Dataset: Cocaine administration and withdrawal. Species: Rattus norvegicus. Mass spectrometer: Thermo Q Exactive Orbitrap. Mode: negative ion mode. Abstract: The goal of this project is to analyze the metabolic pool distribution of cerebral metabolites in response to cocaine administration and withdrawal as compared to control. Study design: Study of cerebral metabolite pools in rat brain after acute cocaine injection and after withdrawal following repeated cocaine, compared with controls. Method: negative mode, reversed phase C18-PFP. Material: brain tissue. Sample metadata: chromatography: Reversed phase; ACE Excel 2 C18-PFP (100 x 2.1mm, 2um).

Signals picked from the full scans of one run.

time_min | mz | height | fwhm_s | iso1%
5.65 | 423.5 | 1.3e4 | 8 | -
5.65 | 414.9 | 1.2e4 | 5 | -
5.65 | 627.3 | 1.0e4 | 6 | -
5.65 | 855.3 | 8.0e3 | 3 | -
5.65 | 151.0 | 6.6e3 | 12 | -
5.65 | 587.6 | 6.6e3 | 2 | -
5.65 | 399.2 | 6.3e3 | 2 | -
5.65 | 972.6 | 3.0e4 | 21 | 53
5.65 | 359.4 | 2.8e4 | 4 | 33
5.65 | 915.1 | 1.8e4 | 3 | -
5.65 | 666.2 | 1.4e4 | 2 | -
5.65 | 893.7 | 1.0e4 | 5 | -
5.65 | 675.9 | 9.9e3 | 4 | -
5.65 | 987.0 | 9.7e3 | 2 | 61
5.65 | 881.7 | 8.2e3 | 3 | -
5.65 | 965.1 | 7.9e3 | 5 | -
5.66 | 219.2 | 2.4e4 | 3 | -
5.66 | 257.3 | 2.4e4 | 2 | -
5.66 | 952.5 | 1.5e4 | 4 | 67
5.66 | 348.6 | 1.1e4 | 3 | -
5.66 | 914.3 | 1.1e4 | 10 | -
5.66 | 944.8 | 9.5e3 | 6 | -
5.66 | 537.8 | 7.1e3 | 3 | -
5.66 | 950.3 | 6.9e3 | 1 | -
5.66 | 316.4 | 6.7e3 | 3 | -
5.66 | 341.3 | 6.2e3 | 3 | -
5.67 | 295.4 | 3.4e4 | 2 | -
5.67 | 392.7 | 3.3e4 | 3 | 28
5.67 | 736.5 | 3.3e4 | 7 | 55
5.67 | 980.0 | 2.5e4 | 3 | -
5.67 | 910.3 | 2.5e4 | 5 | -
5.67 | 355.0 | 1.6e4 | 3 | -
5.67 | 381.1 | 1.4e4 | 2 | -
5.67 | 289.2 | 1.1e4 | 2 | -
5.67 | 865.3 | 1.0e4 | 4 | -
5.67 | 805.6 | 9.9e3 | 6 | -
5.67 | 629.0 | 9.0e3 | 3 | -
5.67 | 708.1 | 8.6e3 | 2 | -
5.67 | 668.6 | 8.3e3 | 3 | -
5.67 | 455.4 | 7.1e3 | 4 | -
5.67 | 357.3 | 6.6e3 | 2 | -
5.67 | 624.0 | 5.9e3 | 4 | -
5.67 | 727.7 | 1.7e4 | 4 | -
5.67 | 535.6 | 1.2e4 | 6 | -
5.67 | 543.9 | 9.7e3 | 4 | -
5.67 | 818.4 | 7.9e3 | 5 | -
5.67 | 312.4 | 5.7e3 | 4 | -
5.68 | 129.0 | 1.6e4 | 40 | -
5.68 | 324.3 | 1.6e4 | 3 | -
5.68 | 745.6 | 1.3e4 | 6 | -
5.68 | 576.7 | 1.1e4 | 2 | -
5.68 | 640.0 | 8.1e3 | 4 | -
5.68 | 511.5 | 7.1e3 | 11 | -
5.68 | 437.4 | 6.8e3 | 2 | -
5.68 | 528.1 | 6.4e3 | 4 | -
5.69 | 617.7 | 2.6e4 | 3 | -
5.69 | 846.4 | 1.8e4 | 6 | -
5.69 | 619.5 | 1.0e4 | 3 | -
5.69 | 407.4 | 1.0e4 | 4 | -
5.69 | 708.7 | 9.1e3 | 8 | -
5.69 | 864.6 | 9.0e3 | 6 | -
5.69 | 742.7 | 7.9e3 | 6 | -
5.69 | 334.4 | 2.2e4 | 17 | -
5.69 | 397.2 | 9.2e3 | 6 | -
5.69 | 531.6 | 8.9e3 | 4 | 48
5.69 | 932.7 | 8.6e3 | 9 | -
5.69 | 494.7 | 6.0e3 | 4 | -
5.70 | 934.2 | 1.7e4 | 6 | -
5.70 | 899.3 | 1.6e4 | 5 | -
5.70 | 967.9 | 1.1e4 | 2 | -
5.70 | 986.9 | 9.1e3 | 2 | -
5.70 | 228.8 | 7.5e3 | 5 | -
5.70 | 971.1 | 7.5e3 | 3 | -
5.70 | 416.4 | 6.1e3 | 11 | -
5.71 | 894.6 | 3.3e4 | 4 | -
5.71 | 930.8 | 1.5e4 | 4 | -
5.71 | 960.9 | 1.3e4 | 4 | -
5.71 | 943.7 | 1.1e4 | 9 | -
5.71 | 594.2 | 1.1e4 | 2 | -
5.71 | 982.4 | 1.0e4 | 3 | -
5.71 | 985.3 | 1.0e4 | 2 | -
5.71 | 703.7 | 7.6e3 | 3 | -
5.71 | 250.4 | 7.2e3 | 4 | -
5.71 | 941.6 | 6.9e3 | 3 | -
5.72 | 835.6 | 3.5e4 | 7 | 74
5.72 | 622.9 | 1.1e4 | 2 | -
5.72 | 674.7 | 1.0e4 | 9 | -
5.72 | 871.6 | 9.1e3 | 6 | -
5.72 | 952.9 | 9.0e3 | 5 | -
5.72 | 678.9 | 7.2e3 | 6 | -
5.72 | 945.7 | 7.1e3 | 4 | -
5.72 | 245.2 | 7.0e3 | 3 | -
5.72 | 694.6 | 6.3e3 | 6 | -
5.72 | 358.3 | 6.1e3 | 3 | -
5.72 | 933.6 | 1.6e4 | 4 | -
5.72 | 868.8 | 1.4e4 | 8 | -
5.72 | 974.8 | 1.3e4 | 6 | -
5.72 | 924.2 | 1.3e4 | 6 | -
5.72 | 690.7 | 1.0e4 | 9 | -
5.72 | 251.3 | 1.0e4 | 4 | -
5.72 | 946.5 | 7.8e3 | 3 | -
5.73 | 335.3 | 1.4e4 | 3 | -
5.73 | 965.3 | 1.2e4 | 2 | -
5.73 | 536.4 | 9.0e3 | 4 | -
5.73 | 689.0 | 8.9e3 | 6 | -
5.73 | 598.4 | 8.7e3 | 3 | -
5.73 | 641.5 | 7.6e3 | 4 | -
5.73 | 935.3 | 7.2e3 | 7 | -
5.73 | 854.9 | 7.2e3 | 8 | -
5.73 | 880.3 | 6.9e3 | 6 | -
5.74 | 584.0 | 3.8e4 | 2 | 52
5.74 | 543.8 | 2.4e4 | 2 | -
5.74 | 996.1 | 1.1e4 | 5 | -
5.74 | 500.4 | 1.0e4 | 2 | -
5.74 | 813.9 | 1.0e4 | 4 | -
5.74 | 537.4 | 9.2e3 | 3 | -
5.74 | 183.1 | 7.2e3 | 4 | -
5.75 | 979.2 | 2.6e4 | 4 | 85
5.75 | 576.1 | 1.6e4 | 3 | -
5.75 | 667.4 | 1.3e4 | 5 | -
5.75 | 349.2 | 1.0e4 | 2 | -
5.75 | 689.8 | 9.5e3 | 5 | -
5.75 | 908.1 | 7.9e3 | 6 | -
5.75 | 387.4 | 7.3e3 | 4 | -
5.75 | 844.6 | 6.5e3 | 13 | -
5.75 | 603.4 | 9.7e3 | 4 | -
5.75 | 616.9 | 9.6e3 | 6 | -
5.75 | 693.7 | 9.6e3 | 3 | -
5.75 | 583.3 | 8.8e3 | 9 | -
5.75 | 587.4 | 5.8e3 | 4 | -
5.76 | 336.4 | 3.0e4 | 4 | 29
5.76 | 838.6 | 9.0e3 | 5 | -
5.76 | 461.4 | 7.9e3 | 6 | -
5.76 | 949.1 | 7.4e3 | 7 | -
5.76 | 628.8 | 6.5e3 | 5 | -
5.76 | 578.4 | 5.7e3 | 8 | -
5.77 | 496.4 | 2.7e4 | 2 | 23
5.77 | 918.5 | 1.4e4 | 5 | -
5.77 | 930.1 | 9.8e3 | 4 | -
5.77 | 870.0 | 9.1e3 | 5 | -
5.77 | 688.6 | 8.8e3 | 6 | -
5.77 | 400.8 | 7.9e3 | 10 | -
5.77 | 511.9 | 7.5e3 | 4 | -
5.77 | 223.2 | 5.9e3 | 4 | -
5.78 | 881.3 | 2.5e4 | 7 | -
5.78 | 871.3 | 1.3e4 | 3 | -
5.78 | 929.4 | 1.0e4 | 9 | -
5.78 | 941.2 | 9.4e3 | 5 | -
5.78 | 678.5 | 8.9e3 | 3 | -
5.78 | 963.1 | 8.0e3 | 9 | -
5.78 | 967.1 | 7.5e3 | 10 | -
5.78 | 845.6 | 6.4e3 | 3 | -
5.78 | 625.3 | 5.9e3 | 10 | -
5.78 | 959.9 | 2.5e4 | 5 | -
5.78 | 643.6 | 1.7e4 | 3 | -
5.78 | 719.6 | 1.6e4 | 7 | 45
5.78 | 955.6 | 1.6e4 | 6 | -
5.78 | 644.7 | 1.6e4 | 3 | -
5.78 | 501.4 | 1.5e4 | 3 | 30
5.78 | 563.7 | 1.3e4 | 3 | 44
5.78 | 932.1 | 1.3e4 | 4 | -
5.78 | 433.3 | 1.0e4 | 2 | -
5.78 | 819.6 | 1.0e4 | 4 | -
5.78 | 816.6 | 7.6e3 | 4 | -
5.78 | 598.6 | 7.1e3 | 6 | -
5.78 | 707.7 | 6.9e3 | 12 | -
5.78 | 324.4 | 6.7e3 | 2 | -
5.78 | 201.1 | 6.6e3 | 4 | -
5.79 | 492.4 | 2.1e4 | 2 | 50
5.79 | 409.4 | 2.0e4 | 4 | 43
5.79 | 316.2 | 1.5e4 | 2 | -
5.79 | 885.4 | 1.3e4 | 4 | -
5.79 | 912.0 | 1.3e4 | 3 | -
5.79 | 687.6 | 1.1e4 | 4 | -
5.79 | 666.2 | 1.1e4 | 6 | -
5.79 | 312.6 | 1.0e4 | 3 | -
5.79 | 743.6 | 6.6e3 | 7 | -
5.79 | 840.3 | 5.8e3 | 4 | -
5.80 | 917.4 | 3.2e4 | 2 | -
5.80 | 858.6 | 3.0e4 | 14 | -
5.80 | 882.4 | 2.3e4 | 3 | -
5.80 | 374.5 | 2.2e4 | 2 | -
5.80 | 978.9 | 1.9e4 | 10 | -
5.80 | 323.4 | 1.6e4 | 3 | -
5.80 | 791.5 | 1.5e4 | 2 | 79
5.80 | 924.6 | 1.5e4 | 5 | -
5.80 | 994.3 | 1.4e4 | 9 | -
5.80 | 417.4 | 1.3e4 | 4 | -
5.80 | 665.7 | 1.3e4 | 3 | -
5.80 | 944.2 | 1.2e4 | 8 | -
5.80 | 491.4 | 1.2e4 | 2 | -
5.80 | 239.3 | 1.1e4 | 3 | -
5.80 | 823.7 | 1.1e4 | 9 | -
5.80 | 921.1 | 1.1e4 | 15 | -
5.80 | 954.5 | 9.0e3 | 5 | -
5.80 | 601.5 | 8.6e3 | 3 | -
5.80 | 251.0 | 7.7e3 | 5 | -
5.80 | 997.0 | 7.2e3 | 3 | -
5.80 | 348.4 | 6.7e3 | 11 | -
5.80 | 670.5 | 6.0e3 | 2 | -
5.80 | 459.4 | 3.9e4 | 3 | 25
5.80 | 811.7 | 1.8e4 | 18 | -
5.80 | 709.5 | 1.7e4 | 3 | -
5.80 | 900.6 | 1.5e4 | 4 | -
5.80 | 927.2 | 1.5e4 | 10 | -
5.80 | 729.8 | 1.3e4 | 10 | -
5.80 | 913.3 | 1.3e4 | 5 | -
5.80 | 977.3 | 8.7e3 | 3 | -
5.80 | 937.8 | 7.8e3 | 4 | -
5.80 | 574.6 | 7.7e3 | 6 | -
5.81 | 986.1 | 1.2e4 | 11 | -
5.81 | 983.8 | 1.0e4 | 3 | -
5.81 | 908.5 | 9.4e3 | 14 | -
5.81 | 708.5 | 6.9e3 | 3 | -
5.82 | 973.7 | 2.0e4 | 25 | -
5.82 | 837.6 | 1.8e4 | 5 | -
5.82 | 561.6 | 1.7e4 | 4 | -
5.82 | 630.6 | 1.7e4 | 4 | -
5.82 | 960.9 | 1.7e4 | 4 | -
5.82 | 939.8 | 1.5e4 | 4 | -
5.82 | 676.0 | 1.3e4 | 3 | -
5.82 | 951.2 | 8.6e3 | 9 | -
5.82 | 627.4 | 7.2e3 | 4 | -
5.82 | 678.8 | 7.1e3 | 4 | -
5.82 | 976.3 | 6.2e3 | 3 | -
5.83 | 957.7 | 2.8e4 | 2 | -
5.83 | 712.5 | 2.7e4 | 8 | 51
5.83 | 728.6 | 2.0e4 | 10 | -
5.83 | 789.6 | 1.9e4 | 31 | -
5.83 | 914.8 | 1.5e4 | 5 | -
5.83 | 929.1 | 1.2e4 | 6 | -
5.83 | 932.1 | 1.1e4 | 3 | -
5.83 | 519.5 | 1.0e4 | 9 | -
5.83 | 992.8 | 9.5e3 | 5 | -
5.83 | 840.5 | 8.9e3 | 7 | -
5.83 | 805.3 | 8.5e3 | 4 | -
5.83 | 950.1 | 7.0e3 | 3 | -
5.83 | 197.2 | 6.8e3 | 3 | -
5.83 | 361.4 | 6.1e3 | 10 | -
5.83 | 795.9 | 2.2e4 | 4 | 68
5.83 | 982.0 | 1.7e4 | 12 | -
5.83 | 925.3 | 1.5e4 | 8 | -
5.83 | 906.5 | 1.5e4 | 9 | 37
5.83 | 686.6 | 1.4e4 | 9 | -
5.83 | 364.5 | 1.4e4 | 3 | -
5.83 | 379.4 | 1.2e4 | 2 | -
5.83 | 995.3 | 1.0e4 | 5 | 62
5.83 | 327.2 | 9.6e3 | 5 | -
5.83 | 698.6 | 9.2e3 | 4 | -
5.83 | 273.3 | 9.0e3 | 2 | -
5.83 | 705.7 | 8.5e3 | 11 | -
5.83 | 703.6 | 7.5e3 | 4 | -
5.83 | 535.1 | 7.4e3 | 3 | -
5.83 | 587.8 | 6.8e3 | 4 | -
5.83 | 770.6 | 6.5e3 | 8 | -
5.83 | 921.6 | 6.3e3 | 3 | -
5.83 | 477.5 | 6.3e3 | 5 | -
5.84 | 383.0 | 3.4e4 | 2 | 16
5.84 | 291.2 | 2.9e4 | 2 | -
5.84 | 926.3 | 2.4e4 | 7 | -
5.84 | 956.2 | 2.0e4 | 9 | -
5.84 | 915.9 | 1.6e4 | 3 | -
5.84 | 369.3 | 1.4e4 | 2 | -
5.84 | 443.4 | 1.1e4 | 4 | -
5.84 | 691.7 | 1.1e4 | 9 | -
5.84 | 423.5 | 1.0e4 | 8 | -
5.84 | 966.7 | 9.4e3 | 6 | -
5.84 | 87.0 | 7.8e3 | 4 | -
5.84 | 969.3 | 7.1e3 | 3 | -
5.84 | 636.8 | 7.0e3 | 6 | -
5.85 | 850.6 | 2.7e4 | 7 | -
5.85 | 946.1 | 1.3e4 | 7 | -
5.85 | 856.6 | 1.3e4 | 4 | -
5.85 | 808.5 | 1.2e4 | 3 | -
5.85 | 673.9 | 1.2e4 | 4 | -
5.85 | 556.3 | 1.1e4 | 2 | -
5.85 | 852.6 | 1.1e4 | 7 | -
5.85 | 893.3 | 9.0e3 | 13 | -
5.85 | 599.4 | 9.0e3 | 5 | -
5.85 | 577.7 | 7.3e3 | 6 | -
5.85 | 839.9 | 7.3e3 | 2 | -
5.85 | 813.7 | 7.0e3 | 4 | -
5.85 | 676.7 | 6.5e3 | 6 | -
5.85 | 989.7 | 5.9e3 | 3 | -
5.85 | 549.6 | 5.7e3 | 5 | -
5.85 | 905.5 | 3.8e4 | 9 | -
5.85 | 803.6 | 1.3e4 | 6 | 47
5.85 | 939.3 | 1.2e4 | 9 | -
5.85 | 689.5 | 1.2e4 | 8 | -
5.85 | 953.0 | 1.1e4 | 6 | 91
5.85 | 570.2 | 1.0e4 | 3 | -
5.85 | 507.6 | 8.7e3 | 4 | -
5.85 | 947.5 | 8.2e3 | 4 | -
5.85 | 710.4 | 7.8e3 | 3 | -
5.85 | 750.6 | 6.3e3 | 11 | -
5.85 | 605.7 | 6.1e3 | 7 | -
5.85 | 968.2 | 5.7e3 | 4 | -
5.86 | 980.7 | 2.3e4 | 6 | -
5.86 | 871.5 | 2.1e4 | 6 | -
5.86 | 897.7 | 2.1e4 | 4 | -
5.86 | 940.2 | 1.2e4 | 9 | -
5.86 | 397.3 | 1.1e4 | 5 | -
5.86 | 341.3 | 1.1e4 | 2 | 29
5.86 | 855.4 | 9.8e3 | 3 | -
5.86 | 866.9 | 9.0e3 | 5 | -
5.86 | 993.8 | 8.9e3 | 3 | -
5.86 | 948.6 | 8.6e3 | 4 | -
5.86 | 429.0 | 7.8e3 | 4 | -
5.86 | 601.5 | 7.5e3 | 3 | -
5.86 | 984.1 | 7.1e3 | 6 | -
5.86 | 652.7 | 7.1e3 | 4 | -
5.86 | 183.3 | 7.0e3 | 5 | -
5.86 | 228.5 | 7.0e3 | 4 | -
5.86 | 961.4 | 6.7e3 | 12 | -
5.86 | 522.5 | 5.8e3 | 4 | -
5.87 | 980.1 | 2.6e4 | 2 | 64
5.87 | 685.6 | 2.2e4 | 10 | -
5.87 | 691.2 | 1.4e4 | 2 | -
5.87 | 932.5 | 1.2e4 | 3 | -
5.87 | 519.5 | 1.1e4 | 15 | -
5.87 | 942.1 | 1.0e4 | 6 | -
5.87 | 825.9 | 9.8e3 | 3 | -
5.87 | 640.4 | 7.1e3 | 5 | -
5.87 | 805.8 | 6.9e3 | 6 | -
5.87 | 770.1 | 6.1e3 | 4 | -
5.87 | 747.1 | 6.1e3 | 4 | -
5.88 | 786.5 | 2.2e4 | 7 | 65
5.88 | 924.1 | 2.0e4 | 5 | -
5.88 | 955.1 | 1.6e4 | 6 | -
5.88 | 634.7 | 1.4e4 | 2 | -
5.88 | 945.3 | 1.2e4 | 4 | -
5.88 | 909.3 | 1.0e4 | 8 | -
5.88 | 922.9 | 1.0e4 | 11 | -
5.88 | 775.6 | 9.3e3 | 14 | -
5.88 | 658.4 | 9.2e3 | 3 | -
5.88 | 537.5 | 7.1e3 | 2 | -
5.88 | 793.7 | 7.1e3 | 6 | -
5.88 | 587.5 | 6.3e3 | 3 | -
5.88 | 924.7 | 1.8e4 | 3 | -
5.88 | 879.5 | 1.3e4 | 3 | 82
5.88 | 830.8 | 1.2e4 | 14 | -
5.88 | 622.7 | 9.8e3 | 9 | -
5.88 | 358.1 | 8.9e3 | 6 | -
5.88 | 841.4 | 6.2e3 | 3 | -
5.88 | 975.8 | 5.9e3 | 4 | -
5.88 | 653.6 | 5.9e3 | 4 | -
5.88 | 161.1 | 5.8e3 | 8 | -
5.89 | 912.4 | 1.5e4 | 13 | -
5.89 | 911.1 | 1.5e4 | 2 | -
5.89 | 962.1 | 9.4e3 | 9 | -
5.89 | 584.1 | 7.8e3 | 3 | -
5.89 | 820.2 | 7.5e3 | 5 | -
5.90 | 900.5 | 3.1e4 | 4 | -
5.90 | 400.3 | 3.0e4 | 3 | -
5.90 | 909.8 | 1.9e4 | 8 | -
5.90 | 736.6 | 1.2e4 | 3 | -
5.90 | 942.8 | 1.2e4 | 10 | -
5.90 | 937.4 | 1.1e4 | 7 | -
5.90 | 854.0 | 1.0e4 | 5 | -
5.90 | 967.5 | 8.9e3 | 7 | -
5.90 | 607.1 | 7.9e3 | 4 | -
5.90 | 626.7 | 6.9e3 | 3 | -
5.90 | 493.5 | 6.4e3 | 3 | -
5.91 | 356.9 | 3.4e4 | 4 | -
5.91 | 351.3 | 1.6e4 | 3 | -
5.91 | 772.7 | 1.3e4 | 5 | -
5.91 | 466.3 | 1.1e4 | 2 | -
5.91 | 668.7 | 1.0e4 | 3 | 68
5.91 | 930.6 | 1.0e4 | 6 | -
5.91 | 595.5 | 9.1e3 | 3 | -
5.91 | 970.6 | 8.6e3 | 3 | -
5.91 | 606.0 | 8.0e3 | 4 | -
5.91 | 699.0 | 6.9e3 | 5 | -
5.91 | 392.8 | 2.2e4 | 7 | -
5.91 | 928.3 | 2.0e4 | 4 | -
5.91 | 89.0 | 1.8e4 | 35 | -
5.91 | 621.4 | 1.7e4 | 2 | -
5.91 | 326.3 | 1.3e4 | 3 | -
5.91 | 987.1 | 1.2e4 | 9 | -
5.91 | 462.5 | 1.1e4 | 2 | -
5.91 | 771.7 | 9.7e3 | 5 | -
5.91 | 624.5 | 8.4e3 | 2 | -
5.91 | 711.5 | 8.2e3 | 3 | -
5.91 | 936.3 | 8.1e3 | 5 | -
5.91 | 653.0 | 7.5e3 | 3 | -
5.91 | 467.4 | 6.0e3 | 4 | -
5.91 | 375.2 | 5.7e3 | 3 | -
5.92 | 401.1 | 3.6e4 | 3 | 32
5.92 | 596.1 | 3.4e4 | 2 | 30
5.92 | 582.1 | 2.9e4 | 2 | -
5.92 | 958.9 | 2.9e4 | 14 | -
5.92 | 714.6 | 2.8e4 | 3 | -
5.92 | 420.6 | 2.7e4 | 2 | 21
5.92 | 447.5 | 1.9e4 | 4 | -
5.92 | 377.1 | 1.8e4 | 3 | -
5.92 | 634.7 | 1.4e4 | 3 | -
5.92 | 693.3 | 1.2e4 | 4 | -
5.92 | 678.7 | 1.0e4 | 8 | -
5.92 | 939.6 | 9.7e3 | 6 | -
5.92 | 993.0 | 7.4e3 | 5 | -
